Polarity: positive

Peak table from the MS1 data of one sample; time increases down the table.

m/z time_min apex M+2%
150.004 13.89 5.1e0 -
223.994 13.91 2.4e1 -
241.888 13.92 2.8e1 -
284.918 13.92 2.5e1 -
137.966 13.92 1.3e1 -
108.025 13.92 5.1e0 -
144.985 13.93 1.4e1 -
102.128 13.93 9.1e0 -
422.365 13.93 7.5e0 -
142.987 13.94 1.8e1 -
138.989 13.94 7.1e0 -
114.017 13.94 1.2e1 -
524.512 13.94 6.1e0 -
538.519 13.94 3.0e0 -
154.970 13.96 1.7e1 -
834.618 13.96 5.1e0 -
241.892 13.97 2.4e1 -
100.010 13.97 1.4e1 -
313.910 13.97 1.0e1 -
111.459 13.97 5.1e0 -
101.512 13.99 1.3e1 -
570.481 13.99 1.0e1 -
158.961 14.00 2.3e1 -
165.986 14.00 1.6e1 -
137.969 14.00 9.1e0 -
141.990 14.00 3.0e1 -
311.259 14.01 1.7e1 -
531.378 14.01 7.1e0 -
185.986 14.01 7.1e0 -
110.019 14.02 2.4e1 -
113.965 14.02 2.0e1 -
102.095 14.02 4.1e0 -
145.954 14.04 2.5e1 -
313.905 14.04 8.7e0 -
130.967 14.04 7.1e0 -
115.967 14.05 2.6e1 -
101.075 14.05 1.5e1 -
746.551 14.05 9.1e0 -
751.535 14.05 8.1e0 -
178.991 14.05 5.1e0 -
